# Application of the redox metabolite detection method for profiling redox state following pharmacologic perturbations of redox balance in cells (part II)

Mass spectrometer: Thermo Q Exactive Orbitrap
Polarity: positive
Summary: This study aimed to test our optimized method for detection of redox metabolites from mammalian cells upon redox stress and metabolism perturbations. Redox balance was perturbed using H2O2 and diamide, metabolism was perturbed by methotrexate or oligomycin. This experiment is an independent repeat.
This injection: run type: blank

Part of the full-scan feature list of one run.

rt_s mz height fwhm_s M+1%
1047 156.102 3.0e4 18 -
1047 219.970 2.9e4 22 -
1047 612.180 2.3e4 9 -
1047 178.962 2.3e4 11 -
1047 118.068 2.1e4 11 -
1050 464.372 2.9e4 9 -
1050 138.055 2.7e4 88 -
1050 199.996 2.7e4 15 -
1050 230.174 2.6e4 15 -
1050 372.065 2.6e4 28 -
1050 84.044 2.3e4 9 -
1050 186.185 1.7e4 9 -
1050 137.984 1.7e4 9 -
1052 219.989 3.3e4 20 -
1052 180.102 3.0e4 37 -
1052 280.162 3.0e4 18 -
1052 261.242 2.9e4 59 -
1052 168.123 2.3e4 18 -
1052 260.997 1.8e4 13 -
1054 117.091 3.7e4 129 -
1054 174.992 3.4e4 55 -
1054 359.921 2.9e4 66 -
1054 127.112 2.9e4 20 -
1054 225.020 2.8e4 13 -
1054 280.104 2.8e4 13 -
1054 214.939 2.2e4 22 -
1054 252.159 1.9e4 11 -
1056 223.063 3.7e4 81 -
1056 582.271 3.6e4 18 -
1056 200.164 3.3e4 74 -
1056 174.947 3.1e4 70 -
1056 215.973 2.9e4 31 -
1056 256.983 2.8e4 33 -
1056 258.928 2.6e4 55 -
1056 260.879 2.5e4 9 -
1056 182.190 2.2e4 11 -
1056 73.065 2.0e4 11 -
1058 225.196 3.8e4 66 -
1058 179.063 2.6e4 24 -
1058 195.088 2.6e4 44 -
1058 476.197 2.4e4 20 -
1058 252.122 2.2e4 9 -
1061 300.201 2.9e4 9 -
1061 201.159 2.8e4 22 -
1061 132.065 2.7e4 11 -
1061 207.159 2.7e4 26 -
1061 226.097 2.4e4 13 -
1061 177.113 2.3e4 18 -
1063 155.990 3.3e4 26 -
1063 300.644 3.2e4 13 -
1063 178.130 3.1e4 31 -
1063 275.175 3.1e4 13 -
1063 357.282 2.8e4 22 -
1063 169.086 2.4e4 20 -
1063 178.962 2.3e4 13 -
1063 399.249 2.2e4 20 -
1063 186.185 2.1e4 9 -
1063 91.054 2.0e4 11 -
1063 284.919 1.6e4 9 -
1065 185.153 3.0e4 81 -
1065 100.076 2.0e4 20 -
1065 174.112 1.4e4 11 -
1067 280.910 2.6e4 24 -
1067 758.217 2.6e4 9 -
1067 254.174 2.6e4 11 -
1067 206.066 2.3e4 18 -
1067 129.091 2.2e4 9 -
1067 421.321 1.7e4 9 -
1069 178.956 3.3e4 70 -
1069 337.939 2.1e4 9 -
1069 298.921 2.1e4 9 -
1069 332.998 2.1e4 18 -
1069 199.996 2.0e4 9 -
1069 227.200 2.0e4 9 -
1072 196.967 4.1e4 120 -
1072 284.926 2.5e4 11 -
1072 293.222 1.5e4 11 -
1074 213.094 3.8e4 57 -
1074 86.060 3.8e4 155 -
1074 144.065 3.5e4 77 -
1074 198.123 3.3e4 28 -
1074 84.044 3.3e4 20 -
1074 136.075 3.2e4 72 -
1074 262.143 2.9e4 11 -
1074 158.081 2.9e4 35 -
1074 233.174 2.8e4 39 -
1074 84.011 2.5e4 18 -
1074 204.226 2.5e4 18 -
1074 148.172 2.4e4 18 -
1074 252.122 2.4e4 11 -
1074 576.409 2.3e4 13 -
1074 177.113 2.2e4 9 -
1074 422.863 2.2e4 11 -
1074 240.918 2.0e4 20 -
1074 114.055 2.0e4 9 -
1076 174.001 3.6e4 74 -
1076 300.644 3.3e4 9 -
1076 197.153 3.3e4 92 -
1076 224.164 3.3e4 22 -
1076 221.016 2.9e4 11 -
1076 230.174 2.8e4 66 -
1076 238.143 2.6e4 31 -
1076 215.164 2.6e4 15 -
1076 312.227 2.6e4 9 -
1076 239.128 2.5e4 13 -
1076 685.200 2.3e4 11 -
1076 226.097 2.2e4 39 -
1076 211.107 2.2e4 15 -
1076 256.175 1.6e4 11 -
1078 170.117 4.1e4 188 -
1078 193.158 2.9e4 61 -
1078 199.996 2.9e4 37 -
1078 127.112 2.7e4 37 -
1078 206.943 2.6e4 11 -
1078 183.138 2.4e4 9 -
1078 300.201 2.4e4 11 -
1078 195.138 2.1e4 13 -
1078 334.872 1.9e4 18 -
1080 207.174 3.6e4 46 -
1080 106.086 2.5e4 13 -
1080 109.101 2.3e4 9 -
1080 89.107 1.8e4 9 -
1080 179.063 1.7e4 9 -
1082 372.065 2.2e4 13 -
1082 198.127 2.1e4 15 -
1082 306.901 1.6e4 9 -
1085 285.183 4.1e4 22 -
1085 187.944 3.8e4 13 -
1085 758.217 3.0e4 22 -
1085 169.086 2.9e4 24 -
1085 178.962 2.9e4 9 -
1085 144.174 2.8e4 15 -
1085 219.970 2.6e4 26 -
1085 312.227 2.6e4 26 -
1085 155.990 2.5e4 46 -
1085 201.159 2.1e4 20 -
1087 207.159 3.3e4 72 -
1087 277.179 3.3e4 13 -
1087 244.934 3.2e4 53 -
1087 178.130 3.1e4 11 -
1087 256.263 3.0e4 39 -
1087 203.955 3.0e4 22 -
1087 194.154 2.6e4 31 -
1087 182.190 2.6e4 18 -
1087 484.894 2.5e4 11 -
1087 280.104 2.5e4 31 -
1087 262.143 2.4e4 15 -
1087 300.904 2.3e4 24 -
1087 314.146 2.3e4 15 -
1087 221.016 2.1e4 11 -
1087 166.064 1.9e4 18 -
1087 218.954 1.7e4 9 -
1089 183.101 3.6e4 66 -
1089 142.086 2.8e4 103 -
1089 89.060 2.6e4 31 -
1089 340.915 2.1e4 13 -
1089 422.864 1.8e4 9 -
1091 215.973 3.0e4 44 -
1091 201.972 2.7e4 35 -
1091 236.164 2.1e4 9 -
1091 247.164 2.0e4 11 -
1091 198.128 1.9e4 9 -
1093 258.928 3.4e4 61 -
1093 261.945 2.7e4 13 -
1093 109.101 2.4e4 13 -
1093 166.975 2.2e4 9 -
1093 79.021 2.2e4 11 -
1093 173.117 1.5e4 9 -
1096 374.062 2.9e4 46 -
1096 304.175 2.4e4 20 -
1096 280.910 2.4e4 15 -
1096 111.055 1.7e4 11 -
1096 164.136 1.6e4 9 -
1098 212.105 4.1e4 11 -
1098 174.001 4.0e4 11 -
1098 132.065 3.3e4 24 -
1098 217.107 2.4e4 13 -
1098 232.169 2.3e4 15 -
1098 227.163 2.2e4 9 -
1098 252.122 2.2e4 20 -
1098 167.143 2.1e4 9 -
1098 240.918 2.0e4 9 -
1098 283.175 1.7e4 9 -
1098 300.896 1.5e4 9 -
1100 212.084 4.2e4 18 -
1100 106.086 3.1e4 79 -
1100 298.921 2.6e4 22 -
1100 203.955 2.4e4 15 -
1100 191.127 2.3e4 22 -
1100 177.113 2.2e4 24 -
1100 292.141 2.1e4 11 -
1100 115.095 1.8e4 9 -
1102 758.217 2.9e4 31 -
1102 162.953 2.0e4 11 -
1102 84.011 1.9e4 11 -
1102 115.075 1.8e4 13 -
1102 159.168 1.8e4 9 -
1104 135.080 3.3e4 57 -
1104 178.035 2.7e4 37 -
1104 138.055 2.6e4 13 -
